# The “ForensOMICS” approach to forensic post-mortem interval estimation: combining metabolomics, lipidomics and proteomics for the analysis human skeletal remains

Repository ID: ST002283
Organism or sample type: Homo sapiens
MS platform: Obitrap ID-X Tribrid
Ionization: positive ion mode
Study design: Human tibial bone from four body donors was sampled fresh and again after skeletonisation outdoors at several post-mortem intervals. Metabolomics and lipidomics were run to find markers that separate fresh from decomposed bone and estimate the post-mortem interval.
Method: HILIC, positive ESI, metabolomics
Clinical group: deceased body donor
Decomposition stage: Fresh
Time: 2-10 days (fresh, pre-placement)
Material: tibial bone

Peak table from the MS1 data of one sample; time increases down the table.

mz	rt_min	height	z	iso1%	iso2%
158.153	3.06	3.6e4	-	-	-
179.063	3.06	3.2e4	-	-	-
420.221	3.07	8.8e4	-	-	-
598.084	3.07	5.2e4	-	-	-
417.174	3.07	4.5e4	-	-	-
359.203	3.07	3.2e4	-	-	-
371.327	3.08	2.6e5	1	27	-
395.192	3.08	1.1e5	-	-	-
340.259	3.08	9.9e4	-	-	-
384.223	3.08	3.9e4	-	-	-
550.919	3.08	3.6e4	-	-	-
123.055	3.08	3.4e4	-	-	-
699.104	3.09	5.7e4	-	-	-
449.200	3.09	5.2e4	-	-	-
900.798	3.09	3.5e4	-	-	-
192.138	3.09	9.4e4	-	-	-
355.197	3.09	7.3e4	-	-	-
425.311	3.09	7.3e4	-	-	-
398.239	3.09	7.0e4	-	-	-
180.101	3.09	6.8e4	-	-	-
297.242	3.09	6.7e4	-	-	-
367.197	3.09	6.2e4	-	-	-
449.239	3.09	6.2e4	-	-	-
314.170	3.09	5.1e4	-	-	-
155.081	3.09	4.2e4	-	-	-
357.212	3.09	3.8e4	-	-	-
258.144	3.09	3.1e4	-	-	-
325.186	3.10	2.8e5	1	18	-
427.218	3.10	1.5e5	-	-	-
383.240	3.10	8.5e4	-	-	-
421.205	3.10	5.6e4	-	-	-
401.203	3.10	5.0e4	-	-	-
313.150	3.10	4.7e4	-	-	-
689.557	3.11	1.5e5	1	59	-
666.389	3.11	1.3e5	1	27	-
154.097	3.11	1.3e5	-	-	-
284.123	3.11	1.1e5	-	-	-
313.186	3.11	8.4e4	-	-	-
335.168	3.11	8.3e4	-	-	-
309.153	3.11	8.1e4	-	-	-
140.070	3.11	8.0e4	-	-	-
464.372	3.11	8.0e4	-	-	-
279.158	3.11	7.3e4	-	-	-
399.223	3.11	7.3e4	-	-	-
331.001	3.11	6.9e4	-	-	-
408.251	3.11	6.6e4	2	62	-
472.275	3.11	5.8e4	-	-	-
339.202	3.11	5.7e4	-	-	-
322.137	3.11	5.1e4	-	-	-
269.112	3.11	5.0e4	-	-	-
288.155	3.11	4.9e4	-	-	-
372.223	3.11	4.7e4	-	-	-
554.392	3.11	4.6e4	-	-	-
931.849	3.11	4.2e4	-	-	-
710.447	3.11	4.1e4	-	-	-
204.138	3.11	4.0e4	-	-	-
735.021	3.11	3.8e4	-	-	-
172.152	3.11	3.7e4	-	-	-
287.171	3.11	3.5e4	-	-	-
213.123	3.11	3.2e4	-	-	-
622.363	3.12	3.0e5	1	26	-
485.260	3.12	2.7e5	1	25	-
153.065	3.12	2.3e5	-	-	-
507.241	3.12	2.1e5	1	25	-
136.112	3.12	2.1e5	-	-	-
127.123	3.12	1.7e5	-	-	-
270.144	3.12	1.5e5	-	-	-
110.060	3.12	1.0e5	-	-	-
350.093	3.12	9.3e4	-	-	-
710.414	3.12	9.0e4	-	-	-
754.440	3.12	8.2e4	-	-	-
296.160	3.12	8.0e4	-	-	-
201.975	3.12	7.9e4	-	-	-
536.402	3.12	6.7e4	-	-	-
328.266	3.12	6.3e4	-	-	-
112.075	3.12	6.1e4	-	-	-
372.075	3.12	6.1e4	-	-	-
287.097	3.12	5.5e4	-	-	-
967.669	3.12	4.9e4	-	-	-
265.115	3.12	4.8e4	-	-	-
420.404	3.12	4.8e4	-	-	-
252.996	3.12	4.7e4	-	-	-
933.863	3.12	4.7e4	-	-	-
380.337	3.12	4.5e4	-	-	-
157.097	3.12	4.3e4	-	-	-
228.232	3.12	4.3e4	-	-	-
333.299	3.12	4.2e4	-	-	-
132.102	3.12	3.7e4	-	-	-
158.081	3.12	3.3e4	-	-	-
195.112	3.12	3.2e4	-	-	-
760.463	3.12	3.2e4	-	-	-
336.152	3.12	3.1e4	-	-	-
529.223	3.13	4.1e4	-	-	-
185.092	3.14	4.8e4	-	-	-
149.071	3.14	3.8e4	-	-	-
171.076	3.14	3.3e4	-	-	-
130.086	3.14	3.2e4	-	-	-
224.100	3.16	1.7e5	-	-	-
204.134	3.16	1.1e5	-	-	-
419.315	3.16	9.3e4	-	-	-
